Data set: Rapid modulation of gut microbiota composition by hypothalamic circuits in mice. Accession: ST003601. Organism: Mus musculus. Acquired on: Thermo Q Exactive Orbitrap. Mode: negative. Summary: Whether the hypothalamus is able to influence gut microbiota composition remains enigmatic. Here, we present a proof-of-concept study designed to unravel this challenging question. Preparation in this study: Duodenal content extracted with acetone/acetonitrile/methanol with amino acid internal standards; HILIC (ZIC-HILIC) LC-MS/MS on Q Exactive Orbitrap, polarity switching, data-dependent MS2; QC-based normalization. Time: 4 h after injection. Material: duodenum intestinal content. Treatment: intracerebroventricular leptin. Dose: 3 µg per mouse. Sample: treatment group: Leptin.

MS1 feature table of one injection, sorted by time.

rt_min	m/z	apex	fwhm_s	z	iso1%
22.01	175.0258	4.0e4	147	-	-
22.06	467.3012	5.1e4	42	-	-
22.06	84.9913	3.3e4	22	-	-
22.11	195.8560	6.2e4	35	-	-
22.11	131.0475	4.6e4	125	-	-
22.11	165.8376	4.4e4	35	-	-
22.11	216.8843	3.7e4	19	-	-
22.11	172.9424	3.4e4	45	-	-
22.11	199.8501	2.8e4	22	-	-
22.17	170.8343	1.6e5	38	-	-
22.17	172.8312	8.6e4	29	-	-
22.17	190.0189	4.9e4	180	-	-
22.17	69.0095	3.6e4	26	-	-
22.17	235.9264	3.6e4	22	-	-
22.17	183.0053	3.4e4	22	-	-
22.22	190.9294	5.8e5	656	-	-
22.22	168.8373	1.1e5	42	-	-
22.22	197.8529	8.6e4	48	-	-
22.22	229.0061	6.5e4	42	-	-
22.22	199.8877	6.2e4	141	-	-
22.22	188.9339	5.7e4	93	-	-
22.22	188.8587	4.3e4	54	-	-
22.22	135.0519	3.5e4	29	-	-
22.27	195.8118	1.7e5	19	-	-
22.27	199.8057	1.0e5	29	-	-
22.27	131.0726	8.7e4	125	-	-
22.27	119.0363	7.8e4	67	-	-
22.27	192.0675	5.4e4	74	-	-
22.27	159.0674	4.6e4	119	-	-
22.27	128.8794	4.5e4	51	-	-
22.27	135.9221	4.5e4	86	-	-
22.27	191.8628	4.5e4	125	-	-
22.33	185.8462	6.2e4	54	-	-
22.33	228.0648	5.6e4	118	-	-
22.33	114.0209	3.9e4	38	-	-
22.38	111.0214	7.0e5	22	-	-
22.38	130.0886	5.0e5	13	-	-
22.38	209.0674	3.7e5	13	-	-
22.38	148.0451	2.9e5	19	-	-
22.38	164.0727	2.0e5	38	-	-
22.38	179.0572	1.6e5	16	-	-
22.38	161.0467	1.5e5	29	-	-
22.38	195.0519	1.4e5	19	-	-
22.38	123.0628	1.4e5	22	-	-
22.38	88.0413	1.2e5	26	-	-
22.38	219.0150	1.1e5	13	-	-
22.38	91.9908	8.3e4	64	-	-
22.38	151.0624	7.1e4	77	-	-
22.38	187.8530	7.0e4	22	-	-
22.38	74.0249	5.7e4	29	-	-
22.38	178.9213	5.1e4	42	-	-
22.38	217.8781	4.9e4	83	-	-
22.38	116.9085	4.6e4	58	-	-
22.38	181.0728	4.5e4	74	-	-
22.38	118.0242	4.5e4	35	-	-
22.43	240.9111	5.5e4	125	-	-
22.43	216.8844	4.6e4	55	-	-
22.43	143.0362	3.2e4	26	-	-
22.49	239.9040	5.7e4	93	-	-
22.49	289.9020	4.3e4	19	-	-
22.49	159.9875	2.7e4	22	-	-
22.54	91.0274	4.5e5	26	-	-
22.54	122.0261	1.2e5	582	-	-
22.54	210.8679	7.6e4	100	-	-
22.54	170.8851	5.6e4	131	-	-
22.54	144.0466	3.9e4	90	-	-
22.54	98.0255	3.7e4	19	-	-
22.54	173.0578	2.8e4	29	-	-
22.54	304.2362	2.7e4	16	-	-
22.59	228.9993	1.9e5	22	-	-
22.65	187.8730	6.1e4	45	-	-
22.65	189.8707	4.3e4	106	-	-
22.65	292.8964	3.8e4	115	-	-
22.70	91.0275	4.9e5	52	-	-
22.70	114.9912	5.1e4	38	-	-
22.70	142.9829	5.0e4	45	-	-
22.70	213.9173	4.5e4	58	-	-
22.70	206.9224	4.5e4	84	-	-
22.70	187.9351	4.0e4	65	-	-
22.75	91.0113	2.8e5	19	-	-
22.75	258.9157	1.2e5	157	-	-
22.75	173.0941	6.1e4	58	-	-
22.75	156.0678	5.2e4	35	-	-
22.75	343.8942	4.7e4	93	-	-
22.75	173.9664	4.5e4	145	-	-
22.75	181.9184	2.7e4	13	-	-
22.81	90.9813	4.9e5	26	-	-
22.81	238.9321	5.0e4	39	-	-
22.81	214.8916	3.0e4	39	-	-
22.86	90.9886	6.9e4	26	-	-
22.86	146.9246	5.2e4	16	-	-
22.91	83.0256	1.3e5	620	-	-
22.91	265.9505	7.1e4	138	-	-
22.91	235.9265	4.4e4	203	-	-
22.91	126.0210	3.9e4	35	-	-
22.91	152.9972	3.6e4	42	-	-
22.91	153.0317	2.9e4	32	-	-
22.97	68.9958	2.9e5	93	-	-
22.97	177.9066	4.9e4	74	-	-
23.02	313.0985	6.9e4	170	-	-
23.02	453.3046	5.3e4	84	-	-
23.02	91.0975	5.0e4	19	-	-
23.02	182.8976	3.5e4	48	-	-
23.02	147.9714	3.3e4	26	-	-
23.02	185.8461	3.2e4	36	-	-
23.02	177.0414	3.0e4	36	-	-
23.02	182.9217	2.5e4	22	-	-
23.07	146.0294	4.9e4	106	-	-
23.13	113.0258	5.1e4	23	-	-
23.13	96.0100	4.9e4	16	-	-
23.13	185.0575	3.5e4	42	-	-
23.13	164.9581	3.2e4	32	-	-
23.18	92.0107	1.1e5	39	-	-
23.18	148.9812	3.1e4	29	-	-
23.24	92.9287	6.8e4	183	-	-
23.24	88.9886	6.2e4	119	-	-
23.24	144.9930	4.7e4	93	-	-
23.24	118.0241	4.4e4	26	-	-
23.24	292.9865	3.8e4	29	-	-
23.24	62.9854	3.5e4	238	-	-
23.24	142.9974	2.8e4	39	-	-
23.29	92.9755	1.4e5	385	-	-
23.29	159.9731	8.8e4	280	-	-
23.29	159.9663	3.2e4	16	-	-
23.34	182.9975	9.0e4	65	-	-
23.34	94.9725	6.1e4	36	-	-
23.34	144.9245	5.8e4	84	-	-
23.34	181.9482	4.2e4	45	-	-
23.34	241.9897	3.7e4	68	-	-
23.40	187.8532	5.4e4	45	-	-
23.40	179.9038	3.4e4	13	-	-
23.40	192.9597	2.5e4	26	-	-
23.45	75.0090	4.8e5	351	-	-
23.45	248.9605	9.3e4	68	-	-
23.45	61.9863	5.1e4	158	-	-
23.45	172.9423	4.6e4	55	-	-
23.45	135.9221	3.9e4	65	-	-
23.45	74.0249	3.6e4	49	-	-
23.45	264.9345	3.5e4	39	-	-
23.45	192.0344	3.3e4	52	-	-
23.51	289.9021	6.6e4	68	-	-
23.51	171.9480	2.9e4	36	-	-
23.56	137.0467	3.9e4	52	-	-
23.62	126.0210	4.0e4	26	-	-
23.62	128.8793	3.7e4	16	-	-
23.62	135.9723	3.5e4	52	-	-
23.62	136.9111	3.0e4	58	-	-
23.67	91.9910	8.0e4	45	-	-
23.67	199.8873	4.2e4	26	-	-
23.67	185.0576	3.5e4	19	-	-
23.72	192.0675	6.7e4	122	-	-
23.72	187.0984	6.2e4	23	-	-
23.72	160.0415	5.0e4	148	-	-
23.72	328.9038	4.0e4	38	-	-
23.72	172.0990	3.8e4	19	-	-
23.72	213.1250	3.5e4	36	-	-
23.72	134.0506	3.3e4	35	-	-
23.78	92.0351	8.0e4	218	-	-
23.78	148.9199	6.9e4	19	-	-
23.78	178.9783	5.2e4	193	-	-
23.78	238.9321	4.7e4	39	-	-
23.83	68.9958	2.7e5	13	-	-
23.83	226.9096	1.5e5	61	-	-
23.83	247.8925	1.0e5	42	-	-
23.83	228.9048	6.5e4	54	-	-
23.83	181.0378	5.4e4	232	-	-
23.83	265.8771	4.0e4	109	-	-
23.83	304.2362	3.4e4	58	-	-
23.83	182.9010	3.3e4	16	-	-
23.83	181.9186	2.6e4	23	-	-
23.88	245.8948	6.4e5	106	-	-
23.88	90.9809	4.8e5	58	-	-
23.88	91.0279	4.7e5	55	-	-
23.88	192.9296	3.3e5	74	-	-
23.88	194.9249	1.6e5	61	-	-
23.88	146.9246	1.0e5	74	-	-
23.88	262.9114	5.6e4	58	-	-
23.88	132.0679	4.6e4	32	-	-
23.88	270.9351	4.3e4	90	-	-
23.88	228.0647	3.8e4	112	-	-
23.88	163.9147	3.1e4	22	-	-
23.94	105.0205	5.5e5	161	-	-
23.94	102.0206	2.4e5	42	-	-
23.94	260.9161	9.2e4	42	-	-
23.94	125.0257	6.6e4	51	-	-
23.94	173.0942	6.2e4	45	-	-
23.94	118.9053	4.2e4	58	-	-
23.94	90.9346	3.9e4	74	-	-
23.99	209.9197	1.2e5	71	-	-
23.99	82.9466	5.4e4	35	-	-
23.99	116.9084	5.3e4	55	-	-
23.99	245.9030	4.3e4	48	-	-
23.99	119.0362	4.1e4	132	-	-
23.99	144.0465	3.2e4	19	-	-
24.04	90.9817	3.8e5	35	-	-
24.04	190.9503	5.1e4	29	-	-
24.04	136.8958	4.8e4	67	-	-
24.04	244.8965	4.3e4	64	-	-
24.04	69.0095	4.2e4	119	-	-
24.10	91.0232	6.9e4	26	-	-
24.15	91.0181	1.5e5	13	-	-
24.15	90.9912	1.2e5	26	-	-
24.15	90.9880	6.4e4	42	-	-
24.15	277.9063	5.7e4	54	-	-
24.15	143.0362	4.2e4	77	-	-
24.15	214.9541	3.6e4	125	-	-
24.15	141.0320	3.3e4	42	-	-
24.20	68.9958	2.7e5	22	-	-
24.20	236.0052	2.9e4	32	-	-
24.26	332.8952	3.1e4	26	-	-
24.31	146.0470	1.8e5	38	-	-
24.31	148.0449	1.7e5	19	-	-
24.31	74.0249	8.2e4	19	-	-
24.31	114.9911	5.2e4	16	-	-
24.31	162.9835	2.8e4	77	-	-
24.36	161.0467	2.2e5	29	-	-
24.36	209.0673	2.1e5	55	-	-
24.36	130.0885	1.7e5	58	-	-
24.36	101.0255	1.5e5	48	-	-
24.36	229.0058	8.2e4	116	-	-
24.36	181.0728	3.7e4	42	-	-
24.42	131.0474	5.4e4	29	-	-
24.47	375.2755	9.7e4	87	-	-
24.47	146.9609	7.3e4	16	-	-
24.47	138.8614	3.5e4	35	-	-
24.47	192.9597	2.4e4	38	-	-
24.52	174.0029	3.2e5	344	-	-
24.52	137.0467	5.6e4	77	-	-
24.52	165.8377	5.6e4	157	-	-
24.52	134.0010	3.9e4	61	-	-
24.52	327.0946	3.5e4	23	-	-
24.58	148.0450	1.3e5	32	-	-
24.58	179.0572	8.7e4	26	-	-
24.58	326.9035	6.0e4	84	-	-
24.58	113.0564	6.0e4	39	-	-
24.58	174.0419	3.3e4	38	-	-
24.63	90.9816	3.7e5	23	-	-
24.63	180.9740	2.1e5	389	-	-
24.63	347.8615	3.7e4	39	-	-
24.68	91.0266	1.8e5	19	-	-
24.68	142.9974	2.9e4	26	-	-
24.74	292.8962	3.6e4	48	-	-
24.79	224.9999	6.8e4	64	-	-
24.79	94.9726	5.3e4	87	-	-
24.79	162.0572	3.9e4	71	-	-
24.79	184.9032	3.1e4	51	-	-
24.85	91.0226	1.0e5	29	-	-
24.85	260.9157	5.0e4	26	-	-
24.85	172.0988	4.2e4	29	-	-
24.85	243.0625	3.7e4	42	-	-
24.85	272.9117	2.6e4	23	-	-
24.90	68.9958	3.5e5	29	-	-
24.90	107.9951	5.1e4	52	-	-
24.90	188.8586	3.9e4	206	-	-
24.90	125.0368	3.6e4	29	-	-
24.95	91.0282	3.0e5	35	-	-
24.95	209.9496	1.8e5	167	-	-
24.95	182.9977	1.1e5	112	-	-
24.95	187.8705	9.3e4	90	-	-
24.95	173.0941	5.9e4	174	-	-
24.95	139.8738	5.6e4	29	-	-
24.95	327.2333	5.5e4	106	-	-
24.95	113.0258	5.0e4	93	-	-
24.95	125.8742	3.3e4	26	-	-
24.95	295.2279	3.2e4	42	-	-
25.01	91.0274	4.4e5	64	-	-
25.01	68.9952	2.7e5	16	-	-
25.01	187.8530	9.3e4	55	-	-
25.01	195.9067	6.0e4	125	-	-
25.01	299.9309	4.6e4	145	-	-
25.01	185.8461	4.3e4	164	-	-
25.01	137.0368	4.3e4	190	-	-
25.01	156.0677	3.9e4	145	-	-
25.01	143.0725	2.6e4	23	-	-
25.06	148.9812	4.2e4	64	-	-
25.06	144.0465	3.8e4	29	-	-
25.11	84.9912	4.1e4	64	-	-
25.11	256.8219	3.0e4	19	-	-
25.17	187.8690	7.7e4	35	-	-
25.17	146.9732	6.6e4	183	-	-
25.17	114.9911	5.4e4	90	-	-
25.17	189.8707	4.9e4	39	-	-
25.17	159.9874	4.0e4	48	-	-
25.17	162.9836	3.4e4	81	-	-
25.17	154.9974	3.2e4	29	-	-
25.22	215.8812	2.3e5	158	-	-
25.22	159.0675	4.0e4	22	-	-
25.22	112.0417	4.0e4	42	-	-
25.22	343.8938	3.5e4	51	-	-
25.27	122.8956	3.0e5	206	-	-
25.27	168.8881	2.5e5	212	-	-
25.27	88.0046	4.5e4	45	-	-
25.27	269.0880	4.0e4	19	-	-
25.27	153.9010	3.6e4	42	-	-
25.33	240.9024	1.1e5	171	-	-
25.33	213.9173	6.6e4	151	-	-
25.38	176.0396	5.2e4	22	-	-
25.38	187.0985	3.4e4	55	-	-
25.43	224.9092	1.4e5	206	-	-
25.43	275.9060	8.0e4	122	-	-
25.43	214.8917	7.1e4	138	-	-
25.43	188.9339	5.6e4	112	-	-
25.43	238.9320	5.5e4	74	-	-
25.43	242.8995	3.9e4	55	-	-
25.43	118.0061	3.8e4	22	-	-
25.43	224.8275	3.7e4	39	-	-
25.49	212.8853	4.1e5	212	-	-
25.49	90.9816	3.8e5	13	-	-
25.49	207.9192	2.0e5	174	-	-
25.49	239.9040	9.6e4	135	-	-
25.54	68.9958	4.0e5	35	-	-
25.54	187.8531	1.0e5	129	-	-
25.54	291.8989	5.5e4	58	-	-
25.54	178.9213	5.4e4	193	-	-
25.60	197.8529	1.0e5	93	-	-
25.60	124.8924	1.0e5	164	-	-
25.60	240.9110	1.0e5	216	-	-
25.60	172.8312	9.3e4	96	-	-
25.60	195.8560	9.0e4	116	-	-
25.60	187.8550	7.4e4	35	-	-
25.60	136.9110	7.0e4	238	-	-
25.60	125.0258	5.0e4	48	-	-
25.60	228.0646	2.9e4	26	-	-
25.65	92.0107	9.4e4	45	-	-
25.65	130.9935	4.9e4	254	-	-
25.70	91.0277	4.3e5	19	-	-
25.70	126.0210	4.4e4	125	-	-
25.70	199.8507	4.1e4	125	-	-
25.70	322.8391	3.2e4	48	-	-
25.76	68.9958	4.5e5	13	-	-
25.76	146.9398	2.3e5	187	-	-
25.76	91.0976	3.9e4	64	-	-
25.76	205.8404	3.9e4	29	-	-
25.76	183.0557	3.8e4	39	-	-
25.76	139.0050	3.3e4	16	-	-
25.81	91.0286	3.3e5	19	-	-
25.81	170.8343	1.9e5	106	-	-
25.81	188.9501	7.2e4	135	-	-
25.81	226.0654	5.7e4	215	-	-
25.81	84.9437	4.0e4	100	-	-
25.86	197.8086	5.1e5	13	-	-
25.86	158.8478	4.7e5	264	-	-
25.86	195.8116	3.9e5	13	-	-
25.86	199.8057	2.6e5	13	-	-
25.86	166.8341	2.1e5	254	-	-
25.86	195.0519	1.5e5	13	-	-
25.86	219.0151	8.3e4	42	-	-
25.86	256.8221	7.6e4	16	-	-
25.86	191.8631	6.2e4	141	-	-
25.86	265.8770	5.9e4	52	-	-
25.86	207.8375	4.8e4	158	-	-
25.86	118.0241	4.1e4	22	-	-
25.86	172.0989	3.9e4	39	-	-
25.86	191.9296	3.3e4	67	-	-
25.92	90.9814	3.7e5	16	-	-
25.92	187.8710	1.1e5	80	-	-
25.92	258.8189	3.7e4	13	-	-
25.92	192.0345	3.6e4	35	-	-
25.92	146.0295	3.6e4	39	-	-
25.92	173.0576	2.5e4	26	-	-
25.97	74.0249	3.7e4	48	-	-
25.97	127.0526	3.2e4	26	-	-
26.02	163.8740	1.3e5	180	-	-
26.02	174.8297	5.5e4	106	-	-
26.02	147.9714	3.6e4	87	-	-
26.08	185.8665	8.6e5	244	-	-
26.08	186.8984	4.1e5	212	-	-
26.08	90.9808	3.7e5	38	-	-
26.08	313.0985	6.0e4	209	-	-
26.08	213.9115	5.2e4	415	-	-
26.08	214.9541	5.2e4	103	-	-
26.08	131.0475	4.9e4	142	-	-
26.08	132.0680	4.5e4	125	-	-
26.08	94.9726	4.2e4	16	-	-
26.13	161.8769	6.8e5	260	-	-
26.13	197.8905	2.2e5	203	-	-
26.13	180.9007	1.8e5	254	-	-
26.13	182.9971	1.7e5	158	-	-
26.13	188.8956	1.3e5	167	-	-
26.13	168.8372	1.2e5	116	-	-
26.13	128.8794	6.1e4	100	-	-
26.13	248.8872	5.4e4	187	-	-
26.13	160.8802	4.2e4	90	-	-
26.13	186.8927	3.7e4	32	-	-
26.13	138.8614	3.5e4	26	-	-
26.13	153.9011	3.5e4	42	-	-
26.13	666.1630	3.5e4	68	-	-
26.13	163.9094	3.1e4	64	-	-
26.13	162.8951	2.5e4	45	-	-
26.18	141.8691	4.4e5	254	-	-
26.18	182.9829	1.7e5	74	-	-
26.18	170.8851	9.6e4	67	-	-
26.18	189.9324	9.6e4	315	-	-
26.18	94.0122	6.4e4	138	-	-
26.18	453.3046	5.9e4	177	-	-
26.18	82.9466	3.7e4	58	-	-
26.24	143.8662	2.7e5	248	-	-
26.24	145.9509	7.6e4	122	-	-
26.24	183.0050	5.8e4	32	-	-
26.24	160.0415	4.6e4	260	-	-
